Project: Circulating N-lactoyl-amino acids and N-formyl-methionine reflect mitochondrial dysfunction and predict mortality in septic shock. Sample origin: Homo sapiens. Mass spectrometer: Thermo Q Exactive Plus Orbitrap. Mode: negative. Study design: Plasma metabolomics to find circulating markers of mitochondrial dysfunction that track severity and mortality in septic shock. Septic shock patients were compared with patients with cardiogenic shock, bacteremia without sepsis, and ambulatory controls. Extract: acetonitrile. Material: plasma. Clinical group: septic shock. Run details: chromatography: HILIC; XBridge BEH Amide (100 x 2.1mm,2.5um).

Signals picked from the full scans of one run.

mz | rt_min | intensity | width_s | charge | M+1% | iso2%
211.001 | 4.64 | 2.4e5 | 5 | - | - | -
132.997 | 4.64 | 2.2e5 | 8 | - | - | -
332.145 | 4.64 | 2.2e5 | 7 | - | - | -
157.025 | 4.64 | 1.9e5 | 6 | - | - | -
168.013 | 4.64 | 1.8e5 | 7 | - | - | -
282.997 | 4.64 | 1.6e5 | 6 | - | - | -
127.051 | 4.64 | 1.6e5 | 6 | - | - | -
163.008 | 4.64 | 1.4e5 | 7 | - | - | -
328.107 | 4.64 | 1.4e5 | 7 | - | - | -
208.006 | 4.64 | 1.4e5 | 7 | - | - | -
110.007 | 4.64 | 1.3e5 | 6 | - | - | -
119.031 | 4.64 | 1.2e5 | 6 | - | - | -
571.129 | 4.64 | 1.2e5 | 5 | - | - | -
113.036 | 4.64 | 1.1e5 | 24 | - | - | -
250.076 | 4.64 | 1.0e5 | 9 | - | - | -
123.997 | 4.64 | 9.9e4 | 8 | - | - | -
440.034 | 4.64 | 9.8e4 | 6 | - | - | -
98.007 | 4.64 | 8.6e4 | 6 | - | - | -
153.092 | 4.64 | 8.5e4 | 5 | - | - | -
282.067 | 4.64 | 8.1e4 | 5 | - | - | -
745.075 | 4.64 | 7.7e4 | 6 | - | - | -
153.997 | 4.64 | 7.5e4 | 6 | - | - | -
318.013 | 4.64 | 7.5e4 | 6 | - | - | -
306.049 | 4.64 | 7.1e4 | 6 | - | - | -
476.032 | 4.64 | 6.6e4 | 6 | - | - | -
366.034 | 4.64 | 6.3e4 | 5 | - | - | -
257.018 | 4.64 | 5.7e4 | 6 | - | - | -
122.990 | 4.64 | 5.2e4 | 6 | - | - | -
163.061 | 4.66 | 8.6e5 | 7 | - | - | -
103.004 | 4.66 | 8.1e5 | 31 | - | - | -
197.082 | 4.66 | 4.3e5 | 6 | - | - | -
892.926 | 4.66 | 3.9e5 | 6 | 1 | 21 | -
511.107 | 4.66 | 2.3e5 | 5 | - | - | -
187.042 | 4.66 | 1.6e5 | 7 | - | - | -
202.109 | 4.66 | 1.3e5 | 7 | - | - | -
529.118 | 4.66 | 1.1e5 | 5 | - | - | -
152.049 | 4.66 | 1.0e5 | 5 | - | - | -
217.120 | 4.66 | 9.0e4 | 6 | - | - | -
159.078 | 4.66 | 8.0e4 | 7 | - | - | -
299.099 | 4.66 | 7.5e4 | 5 | - | - | -
331.071 | 4.66 | 5.9e4 | 6 | - | - | -
177.023 | 4.66 | 5.3e4 | 7 | - | - | -
324.059 | 4.66 | 5.2e4 | 6 | - | - | -
173.093 | 4.68 | 2.8e5 | 6 | - | - | -
198.114 | 4.68 | 2.8e5 | 9 | - | - | -
210.077 | 4.68 | 2.4e5 | 7 | - | - | -
173.082 | 4.68 | 1.4e5 | 15 | - | - | -
765.336 | 4.68 | 1.2e5 | 8 | 1 | 37 | -
178.072 | 4.68 | 6.7e4 | 5 | - | - | -
382.164 | 4.68 | 6.3e4 | 9 | - | - | -
337.090 | 4.68 | 5.2e4 | 5 | - | - | -
213.113 | 4.70 | 6.5e5 | 13 | 1 | 13 | -
225.088 | 4.70 | 6.9e4 | 15 | - | - | -
609.328 | 4.72 | 7.0e4 | 7 | - | - | -
533.078 | 4.72 | 6.6e4 | 6 | - | - | -
245.043 | 4.74 | 4.4e5 | 12 | - | - | -
607.314 | 4.74 | 3.2e5 | 11 | 1 | 38 | -
142.087 | 4.74 | 3.1e5 | 6 | - | - | -
577.068 | 4.74 | 2.9e5 | 7 | 1 | 23 | -
204.014 | 4.74 | 2.4e5 | 11 | - | - | -
245.140 | 4.74 | 1.7e5 | 7 | - | - | -
490.072 | 4.74 | 1.1e5 | 8 | - | - | -
504.133 | 4.74 | 8.7e4 | 5 | - | - | -
281.014 | 4.74 | 7.9e4 | 12 | - | - | -
361.093 | 4.74 | 7.8e4 | 14 | - | - | -
225.077 | 4.74 | 7.1e4 | 5 | - | - | -
139.020 | 4.74 | 5.5e4 | 7 | - | - | -
143.021 | 4.74 | 5.5e4 | 30 | - | - | -
311.666 | 4.76 | 7.9e5 | 7 | 2 | 36 | -
201.113 | 4.76 | 6.5e5 | 7 | - | - | -
222.135 | 4.76 | 6.1e5 | 8 | 1 | 11 | -
111.031 | 4.76 | 3.5e5 | 5 | - | - | -
128.035 | 4.76 | 3.3e5 | 13 | - | - | -
403.122 | 4.76 | 2.1e5 | 6 | - | - | -
172.045 | 4.76 | 2.0e5 | 6 | - | - | -
297.146 | 4.76 | 1.9e5 | 6 | - | - | -
283.078 | 4.76 | 1.9e5 | 7 | - | - | -
624.339 | 4.76 | 1.7e5 | 6 | 1 | 33 | -
247.041 | 4.76 | 1.6e5 | 11 | - | - | -
136.040 | 4.76 | 9.0e4 | 51 | - | - | -
575.103 | 4.76 | 7.8e4 | 6 | - | - | -
155.108 | 4.76 | 6.7e4 | 6 | - | - | -
156.041 | 4.76 | 5.9e4 | 7 | - | - | -
140.047 | 4.76 | 5.6e4 | 16 | - | - | -
468.171 | 4.78 | 6.9e5 | 6 | 1 | 16 | -
365.071 | 4.78 | 4.3e5 | 7 | - | - | -
122.000 | 4.78 | 3.1e5 | 7 | - | - | -
112.015 | 4.78 | 3.0e5 | 9 | - | - | -
214.102 | 4.78 | 2.9e5 | 6 | - | - | -
140.023 | 4.78 | 2.2e5 | 8 | - | - | -
322.065 | 4.78 | 1.7e5 | 6 | - | - | -
166.003 | 4.78 | 1.6e5 | 8 | - | - | -
343.188 | 4.78 | 1.6e5 | 5 | - | - | -
466.206 | 4.78 | 1.6e5 | 5 | - | - | -
264.035 | 4.78 | 1.5e5 | 12 | - | - | -
287.150 | 4.78 | 1.2e5 | 8 | - | - | -
319.143 | 4.78 | 1.0e5 | 5 | - | - | -
241.988 | 4.78 | 9.3e4 | 8 | - | - | -
401.157 | 4.78 | 7.6e4 | 5 | - | - | -
209.067 | 4.78 | 7.5e4 | 12 | - | - | -
